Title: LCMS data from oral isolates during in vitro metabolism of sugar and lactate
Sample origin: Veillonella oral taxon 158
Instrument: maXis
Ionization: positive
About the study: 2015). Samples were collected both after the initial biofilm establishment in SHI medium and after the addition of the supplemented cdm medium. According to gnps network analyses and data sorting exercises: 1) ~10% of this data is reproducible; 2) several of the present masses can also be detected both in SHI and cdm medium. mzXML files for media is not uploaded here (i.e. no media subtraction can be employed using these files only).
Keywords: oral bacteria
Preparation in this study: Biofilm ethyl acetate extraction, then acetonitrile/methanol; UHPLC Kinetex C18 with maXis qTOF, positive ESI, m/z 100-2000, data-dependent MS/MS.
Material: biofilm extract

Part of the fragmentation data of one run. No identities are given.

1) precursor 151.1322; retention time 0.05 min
- 88.9843 (11)
- 105.8496 (4)
- 105.9561 (6)
- 110.0052 (5)
- 111.0094 (11)
- 118.0671 (9)
- 120.0837 (5)
- 122.0796 (8)
- 128.9484 (8)
- 132.0027 (8)
- 132.9382 (7)
- 134.0958 (34)
- 135.1028 (100)
- 136.0470 (4)
- 136.1065 (24)
- 143.9202 (7)
- 149.0627 (7)
- 151.1323 (11)

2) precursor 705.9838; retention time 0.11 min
- 104.9974 (15)
- 332.0022 (10)
- 338.0782 (12)
- 404.9430 (9)
- 416.9286 (13)
- 444.9393 (9)
- 451.9267 (11)
- 455.9621 (19)
- 457.9798 (8)
- 489.0213 (13)
- 519.9908 (7)
- 540.0070 (11)
- 562.0042 (8)
- 564.5170 (12)
- 581.9942 (11)
- 582.0326 (10)
- 595.9570 (8)
- 617.9609 (10)
- 622.0224 (12)
- 625.9813 (14)
- 644.0082 (100)
- 645.0049 (42)
- 646.0364 (11)
- 646.2742 (10)
- 647.0232 (8)
- 648.5478 (9)
- 690.0093 (10)
- 705.9811 (15)

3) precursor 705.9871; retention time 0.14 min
- 292.9848 (18)
- 314.1962 (8)
- 365.1395 (9)
- 373.9577 (9)
- 393.0453 (13)
- 414.9802 (9)
- 460.9786 (8)
- 517.3483 (14)
- 540.0079 (13)
- 573.8846 (10)
- 582.0035 (28)
- 596.4135 (10)
- 602.0226 (31)
- 603.0369 (9)
- 622.0129 (7)
- 622.3664 (15)
- 635.8838 (8)
- 641.4665 (13)
- 644.0103 (100)
- 645.0170 (26)
- 647.0078 (8)
- 647.3166 (7)
- 648.6185 (9)
- 667.9598 (9)
- 677.9549 (10)
- 691.0079 (9)
- 704.3862 (7)
- 705.9766 (35)

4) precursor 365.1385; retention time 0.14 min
- 185.9472 (55)
- 206.9035 (68)
- 239.2427 (61)
- 249.9207 (89)
- 252.8774 (55)
- 253.0641 (61)
- 253.0895 (100)
- 256.8775 (83)
- 273.0734 (56)
- 278.9553 (58)
- 281.0800 (64)
- 281.1867 (82)
- 283.1357 (74)
- 294.9639 (97)
- 297.0971 (89)
- 297.1486 (68)
- 312.8391 (70)
- 320.0153 (65)
- 322.8661 (68)
- 326.0242 (58)
- 337.2005 (62)
- 337.9391 (59)
- 339.2171 (77)
- 339.8956 (97)
- 359.2254 (73)
- 360.2427 (61)
- 360.9192 (67)
- 363.2671 (94)

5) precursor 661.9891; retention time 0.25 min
- 236.9030 (4)
- 246.9285 (5)
- 251.1652 (4)
- 268.1074 (6)
- 280.9901 (6)
- 281.1236 (6)
- 304.9316 (5)
- 315.0048 (4)
- 321.9659 (4)
- 331.9552 (4)
- 350.9698 (4)
- 361.8236 (4)
- 368.9372 (5)
- 441.8761 (5)
- 539.9980 (4)
- 544.7858 (5)
- 552.3182 (4)
- 558.0625 (5)
- 585.1241 (5)
- 585.3793 (5)
- 602.0151 (6)
- 608.3907 (4)
- 640.9819 (4)
- 642.4855 (4)
- 659.8329 (5)
- 659.9844 (100)
- 660.1127 (6)
- 661.9850 (16)

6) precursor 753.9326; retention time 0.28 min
- 132.9050 (100)
- 136.0621 (30)
- 137.0680 (13)
- 170.0470 (5)
- 211.9872 (6)
- 220.9377 (6)
- 231.0856 (6)
- 257.0366 (6)
- 265.0855 (5)
- 265.7729 (5)
- 274.0843 (5)
- 301.9850 (5)
- 331.9408 (6)
- 332.9387 (6)
- 365.1022 (5)
- 392.0166 (5)
- 474.9316 (5)
- 475.9818 (5)
- 479.1919 (6)
- 530.0552 (6)
- 538.7503 (5)
- 540.0075 (6)
- 561.0049 (6)
- 622.0277 (18)
- 623.0258 (9)
- 646.8972 (6)
- 662.9963 (6)
- 751.0287 (5)

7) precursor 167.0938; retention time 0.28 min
- 96.0544 (10)
- 96.0700 (5)
- 108.0435 (7)
- 121.0899 (5)
- 122.0729 (19)
- 124.0500 (5)
- 125.0090 (5)
- 125.1129 (6)
- 132.0402 (6)
- 136.1027 (5)
- 137.0744 (8)
- 139.0984 (37)
- 140.1051 (17)
- 141.0221 (5)
- 143.0238 (5)
- 143.9962 (5)
- 144.0706 (6)
- 147.0406 (8)
- 147.0720 (5)
- 148.0390 (5)
- 149.0461 (5)
- 149.0675 (5)
- 150.0532 (5)
- 151.0568 (6)
- 152.0368 (5)
- 154.9388 (7)
- 165.1007 (5)
- 167.0931 (100)

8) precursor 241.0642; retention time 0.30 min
- 112.0471 (23)
- 113.0370 (15)
- 120.0431 (14)
- 131.0017 (12)
- 134.9998 (16)
- 136.0377 (15)
- 136.9282 (13)
- 165.0597 (15)
- 170.9799 (13)
- 172.0537 (13)
- 175.0004 (24)
- 177.0647 (35)
- 178.0703 (15)
- 180.0943 (13)
- 181.0973 (13)
- 181.9983 (15)
- 182.9536 (16)
- 187.1082 (12)
- 189.0458 (13)
- 194.0753 (19)
- 194.9969 (14)
- 195.0886 (13)
- 198.0126 (12)
- 198.0406 (18)
- 199.0037 (27)
- 209.0620 (12)
- 222.9983 (15)
- 241.0634 (100)

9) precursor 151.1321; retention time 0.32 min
- 91.0518 (3)
- 92.0477 (3)
- 97.9339 (3)
- 105.0688 (3)
- 108.0827 (4)
- 110.0341 (9)
- 110.9757 (3)
- 117.0587 (3)
- 117.0676 (4)
- 118.0648 (4)
- 120.0812 (7)
- 121.0832 (5)
- 122.0201 (4)
- 122.0619 (3)
- 123.0577 (3)
- 128.0437 (3)
- 131.0039 (3)
- 132.0035 (6)
- 134.0579 (3)
- 134.0961 (45)
- 134.1240 (3)
- 135.0312 (17)
- 135.1039 (100)
- 136.0177 (3)
- 136.1084 (11)
- 137.1121 (3)
- 149.0625 (3)
- 151.1315 (32)

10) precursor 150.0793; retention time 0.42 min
- 91.0536 (3)
- 94.0725 (3)
- 103.0568 (3)
- 107.0898 (4)
- 108.0171 (4)
- 108.0430 (4)
- 110.0358 (4)
- 117.0699 (3)
- 119.0836 (4)
- 120.0802 (10)
- 121.0825 (7)
- 123.0665 (3)
- 128.0143 (3)
- 129.0205 (3)
- 130.0103 (3)
- 130.9719 (3)
- 132.0020 (7)
- 133.9703 (3)
- 134.0578 (5)
- 134.0961 (31)
- 135.0412 (3)
- 135.1037 (100)
- 136.0137 (3)
- 136.0561 (4)
- 136.1083 (15)
- 137.0724 (3)
- 148.0642 (4)
- 150.0768 (25)

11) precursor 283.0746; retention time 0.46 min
- 103.0730 (15)
- 110.0363 (17)
- 110.0739 (17)
- 135.8936 (13)
- 136.0596 (15)
- 151.0444 (14)
- 152.0576 (13)
- 153.0373 (16)
- 154.1024 (15)
- 169.0309 (16)
- 191.1859 (13)
- 192.0482 (13)
- 194.9633 (14)
- 199.0050 (13)
- 207.0685 (14)
- 214.0229 (14)
- 215.2096 (17)
- 219.0730 (26)
- 222.0631 (15)
- 231.0234 (14)
- 243.2332 (24)
- 245.0461 (14)
- 255.0276 (16)
- 264.0623 (20)
- 267.0914 (16)
- 268.1691 (15)
- 271.0417 (14)
- 283.0725 (100)

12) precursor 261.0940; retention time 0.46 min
- 113.0842 (7)
- 114.0747 (7)
- 123.0532 (7)
- 124.9569 (7)
- 127.0860 (7)
- 141.0628 (26)
- 144.0370 (7)
- 148.0606 (8)
- 149.0673 (7)
- 150.9783 (7)
- 155.0823 (7)
- 168.9740 (7)
- 169.0966 (16)
- 170.0934 (7)
- 192.0206 (7)
- 193.0036 (6)
- 197.0921 (100)
- 198.0927 (23)
- 199.0600 (6)
- 199.0976 (7)
- 215.0198 (7)
- 228.0789 (7)
- 237.0541 (7)
- 238.0344 (8)
- 243.0128 (9)
- 243.0780 (6)
- 246.0190 (7)
- 261.0917 (13)

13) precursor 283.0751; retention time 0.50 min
- 111.0847 (7)
- 119.0876 (6)
- 120.0429 (6)
- 132.0733 (7)
- 149.9823 (8)
- 152.0546 (6)
- 155.0782 (10)
- 161.0748 (7)
- 165.0059 (6)
- 171.0629 (6)
- 172.0300 (6)
- 175.1503 (6)
- 194.0141 (6)
- 199.0555 (8)
- 205.9656 (6)
- 207.0709 (8)
- 214.0666 (10)
- 219.0742 (8)
- 220.9492 (6)
- 222.0836 (6)
- 240.0282 (11)
- 241.1055 (8)
- 259.0768 (6)
- 261.0375 (6)
- 261.1179 (7)
- 262.0417 (7)
- 267.9833 (6)
- 283.0719 (100)

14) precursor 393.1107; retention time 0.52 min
- 97.9614 (13)
- 126.0784 (16)
- 155.0748 (12)
- 165.0237 (16)
- 185.9796 (15)
- 190.9135 (13)
- 207.0744 (16)
- 208.0915 (12)
- 210.9478 (13)
- 211.0402 (12)
- 229.0665 (12)
- 236.8414 (12)
- 237.1291 (12)
- 239.0327 (54)
- 250.0495 (15)
- 257.0431 (100)
- 275.0553 (61)
- 280.0630 (12)
- 287.1311 (16)
- 301.0444 (14)
- 307.0164 (12)
- 340.0030 (12)
- 340.9969 (12)
- 349.0034 (12)
- 360.0156 (13)
- 369.0896 (14)
- 389.0976 (13)
- 393.1140 (15)

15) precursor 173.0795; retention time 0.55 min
- 96.1264 (5)
- 98.9745 (10)
- 110.0191 (16)
- 110.9148 (6)
- 113.0038 (13)
- 113.0693 (13)
- 113.9408 (12)
- 115.0289 (12)
- 116.9300 (8)
- 130.9651 (13)
- 132.0016 (20)
- 132.9663 (17)
- 134.9405 (11)
- 140.9533 (12)
- 146.9969 (13)
- 150.0143 (17)
- 150.9758 (7)
- 152.0513 (13)
- 155.0802 (10)
- 156.0901 (16)
- 171.0603 (6)
- 171.1488 (11)
- 173.0775 (100)

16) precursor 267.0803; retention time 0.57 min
- 112.9868 (2)
- 115.0118 (3)
- 123.1128 (2)
- 125.0681 (2)
- 130.9992 (3)
- 136.0607 (2)
- 137.0483 (3)
- 151.1471 (3)
- 152.0709 (2)
- 152.9705 (2)
- 155.0822 (6)
- 163.0864 (2)
- 165.1695 (3)
- 174.9870 (2)
- 177.0623 (2)
- 181.0970 (2)
- 195.0688 (2)
- 198.9797 (4)
- 203.0786 (26)
- 203.1959 (2)
- 204.0841 (2)
- 211.0028 (2)
- 211.9375 (2)
- 215.0373 (2)
- 221.0889 (5)
- 231.2123 (2)
- 247.0658 (2)
- 267.0770 (100)

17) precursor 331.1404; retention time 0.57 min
- 97.0271 (10)
- 131.0001 (11)
- 152.0558 (25)
- 156.0851 (10)
- 162.9924 (11)
- 174.9911 (14)
- 177.0322 (10)
- 177.0633 (100)
- 178.0633 (18)
- 183.9146 (10)
- 184.9904 (11)
- 185.0716 (10)
- 193.0008 (11)
- 195.0188 (11)
- 195.0792 (21)
- 211.0385 (13)
- 226.9651 (11)
- 229.0438 (21)
- 235.0653 (13)
- 237.0528 (12)
- 247.0595 (14)
- 252.0361 (12)
- 283.0478 (11)
- 287.0772 (10)
- 297.2719 (11)
- 308.9023 (10)
- 313.2182 (10)
- 319.0706 (11)

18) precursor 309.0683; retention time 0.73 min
- 116.0450 (10)
- 117.0553 (10)
- 137.1050 (10)
- 159.0479 (14)
- 181.0971 (36)
- 183.0008 (10)
- 201.0681 (10)
- 225.0294 (25)
- 235.0735 (46)
- 237.0529 (15)
- 242.0571 (10)
- 243.0732 (16)
- 245.0914 (14)
- 255.0608 (18)
- 260.0729 (11)
- 263.0774 (18)
- 264.0707 (28)
- 265.0619 (11)
- 269.0245 (22)
- 269.1802 (10)
- 273.0776 (27)
- 282.8777 (15)
- 283.0433 (20)
- 287.0305 (29)
- 289.0532 (22)
- 301.0536 (18)
- 307.0703 (39)
- 309.0668 (100)

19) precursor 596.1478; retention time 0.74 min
- 182.1001 (14)
- 192.9925 (13)
- 203.0761 (33)
- 225.0414 (11)
- 233.0558 (12)
- 245.0896 (12)
- 264.0660 (15)
- 267.0769 (100)
- 268.0845 (18)
- 269.0647 (11)
- 280.9731 (13)
- 283.0531 (13)
- 284.0538 (11)
- 288.0559 (11)
- 289.0628 (13)
- 304.0422 (11)
- 327.0634 (11)
- 328.0902 (15)
- 352.0564 (34)
- 353.0490 (11)
- 365.1735 (11)
- 387.0120 (11)
- 403.0466 (12)
- 443.0226 (11)
- 530.1322 (24)
- 531.1303 (16)
- 532.1227 (19)
- 593.5831 (14)

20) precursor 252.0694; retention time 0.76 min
- 100.9903 (26)
- 107.0516 (27)
- 110.0705 (100)
- 119.0724 (25)
- 120.0560 (26)
- 125.0703 (27)
- 134.9464 (24)
- 136.0623 (49)
- 137.0443 (24)
- 138.0551 (24)
- 150.0553 (28)
- 163.0898 (24)
- 166.0602 (26)
- 178.1329 (41)
- 181.0970 (24)
- 193.9974 (25)
- 194.9410 (22)
- 214.9118 (22)
- 220.1275 (22)
- 223.0425 (22)
- 223.1555 (51)
- 224.1615 (45)
- 227.7603 (30)
- 230.9642 (32)
- 232.0846 (35)
- 236.9394 (26)
- 237.0650 (25)
- 250.1754 (31)

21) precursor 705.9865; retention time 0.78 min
- 302.0432 (12)
- 329.0783 (13)
- 353.8721 (9)
- 421.2181 (10)
- 441.1143 (9)
- 442.8842 (12)
- 450.9409 (9)
- 456.0137 (12)
- 457.0300 (11)
- 462.0086 (10)
- 498.0576 (11)
- 501.4566 (13)
- 534.5585 (10)
- 538.6060 (9)
- 543.2996 (10)
- 573.9938 (16)
- 575.0098 (9)
- 576.9250 (9)
- 582.0415 (10)
- 602.0269 (22)
- 622.0352 (13)
- 644.0073 (100)
- 644.9536 (10)
- 645.0850 (11)
- 655.5447 (9)
- 663.4049 (9)
- 703.9894 (11)
- 705.9808 (42)

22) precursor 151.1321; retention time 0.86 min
- 98.9725 (4)
- 106.0726 (4)
- 107.0464 (4)
- 110.0049 (4)
- 111.0154 (3)
- 113.0037 (5)
- 118.0646 (4)
- 120.0844 (10)
- 121.0283 (4)
- 124.0153 (5)
- 128.9910 (5)
- 132.0033 (3)
- 133.0549 (5)
- 133.0894 (3)
- 134.0973 (28)
- 135.1026 (100)
- 135.1304 (2)
- 136.0351 (3)
- 136.1081 (15)
- 136.9954 (2)
- 146.0646 (4)
- 151.1313 (23)

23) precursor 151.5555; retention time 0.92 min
- 88.0162 (6)
- 94.0480 (4)
- 95.0597 (6)
- 104.0532 (5)
- 104.9015 (5)
- 107.0588 (5)
- 108.0785 (5)
- 109.0780 (5)
- 110.0113 (6)
- 110.0738 (5)
- 115.9571 (5)
- 117.9588 (4)
- 120.0805 (9)
- 121.0787 (5)
- 122.0200 (5)
- 123.0135 (6)
- 123.0620 (6)
- 132.0029 (20)
- 132.0834 (4)
- 133.0045 (3)
- 134.0959 (27)
- 134.9443 (4)
- 135.1040 (100)
- 136.1065 (12)
- 137.1423 (3)
- 146.9945 (4)
- 149.1207 (3)
- 150.0117 (5)

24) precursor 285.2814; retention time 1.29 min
- 110.1073 (15)
- 113.1032 (15)
- 115.0780 (20)
- 120.0778 (24)
- 130.0670 (18)
- 135.1176 (14)
- 138.1253 (16)
- 144.0847 (21)
- 145.1234 (19)
- 154.0505 (15)
- 160.9005 (18)
- 184.0685 (15)
- 187.1731 (15)
- 193.9947 (15)
- 199.8594 (15)
- 204.0507 (18)
- 219.0688 (15)
- 245.0897 (17)
- 246.0252 (14)
- 247.2379 (15)
- 248.2403 (19)
- 251.9541 (16)
- 268.0615 (21)
- 268.9910 (15)
- 269.2130 (15)
- 269.3371 (21)
- 275.0831 (15)
- 285.2801 (100)

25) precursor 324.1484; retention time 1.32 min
- 95.0853 (10)
- 122.0728 (21)
- 130.0652 (22)
- 142.0637 (11)
- 145.1090 (15)
- 159.0906 (11)
- 161.0672 (12)
- 162.0715 (13)
- 167.0880 (11)
- 168.0930 (11)
- 173.1516 (11)
- 175.0897 (11)
- 184.0632 (11)
- 193.0700 (10)
- 195.0844 (21)
- 196.8770 (10)
- 209.0560 (11)
- 226.9622 (10)
- 232.1029 (11)
- 239.0795 (11)
- 247.1691 (13)
- 265.2505 (11)
- 282.2823 (11)
- 285.2734 (15)
- 286.0027 (12)
- 317.0990 (12)
- 320.1896 (9)
- 324.1436 (100)

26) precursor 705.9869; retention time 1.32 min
- 333.9703 (8)
- 383.8864 (8)
- 393.9729 (9)
- 437.1444 (6)
- 474.9923 (6)
- 498.0090 (6)
- 513.2145 (11)
- 520.0087 (11)
- 562.9054 (10)
- 580.9908 (9)
- 582.0192 (7)
- 598.1448 (6)
- 601.0444 (7)
- 602.0176 (15)
- 602.0743 (6)
- 603.0562 (8)
- 622.0231 (7)
- 643.0551 (11)
- 644.0096 (100)
- 645.0179 (31)
- 646.0280 (11)
- 648.7806 (6)
- 659.9601 (8)
- 666.2841 (12)
- 676.8204 (10)
- 690.3644 (6)
- 703.9911 (7)
- 704.2909 (6)

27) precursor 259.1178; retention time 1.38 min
- 98.0619 (4)
- 101.0023 (7)
- 119.0746 (6)
- 120.0778 (5)
- 126.0963 (6)
- 128.9866 (6)
- 141.1046 (4)
- 145.1257 (7)
- 149.0430 (7)
- 153.9937 (8)
- 166.9364 (6)
- 167.0728 (4)
- 167.1551 (6)
- 168.9714 (6)
- 171.0759 (5)
- 171.1104 (12)
- 179.9446 (5)
- 208.9754 (6)
- 209.0042 (6)
- 210.0845 (6)
- 219.1100 (6)
- 227.0581 (5)
- 231.0610 (6)
- 233.2108 (5)
- 248.0709 (5)
- 257.0932 (5)
- 257.2472 (11)
- 259.1146 (100)

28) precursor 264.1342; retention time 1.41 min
- 93.0701 (9)
- 98.0599 (8)
- 145.0993 (9)
- 149.0332 (13)
- 153.0074 (12)
- 171.1100 (11)
- 174.9896 (11)
- 177.9506 (11)
- 183.9713 (9)
- 186.0556 (9)
- 193.0036 (9)
- 204.0876 (8)
- 207.0809 (11)
- 215.0443 (9)
- 215.0770 (12)
- 222.0836 (9)
- 223.0842 (12)
- 223.9083 (10)
- 225.0205 (10)
- 225.1429 (11)
- 228.0758 (10)
- 229.0717 (8)
- 230.0833 (14)
- 231.0913 (11)
- 232.0968 (8)
- 235.1569 (8)
- 244.0905 (10)
- 264.1328 (100)

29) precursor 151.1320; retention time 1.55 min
- 88.0162 (10)
- 90.9302 (8)
- 103.0547 (8)
- 106.0050 (10)
- 108.9866 (7)
- 110.9756 (6)
- 112.0053 (7)
- 120.0800 (9)
- 121.0874 (8)
- 121.9892 (4)
- 128.9872 (9)
- 130.0148 (8)
- 132.0022 (8)
- 134.0555 (12)
- 134.0971 (38)
- 135.1031 (100)
- 136.1071 (35)
- 151.1284 (18)

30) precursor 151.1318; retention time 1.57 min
- 93.0700 (7)
- 105.0320 (6)
- 106.0645 (6)
- 107.0506 (4)
- 107.0714 (7)
- 108.0495 (5)
- 109.9778 (6)
- 111.0070 (6)
- 112.9572 (6)
- 118.9182 (5)
- 120.0843 (6)
- 121.0633 (6)
- 121.0831 (5)
- 122.0969 (6)
- 128.0188 (6)
- 132.0027 (11)
- 132.0743 (5)
- 134.0978 (42)
- 134.9431 (5)
- 135.0481 (7)
- 135.1041 (100)
- 136.1075 (7)
- 146.9994 (5)
- 149.0235 (4)
- 149.0599 (6)
- 151.1285 (12)
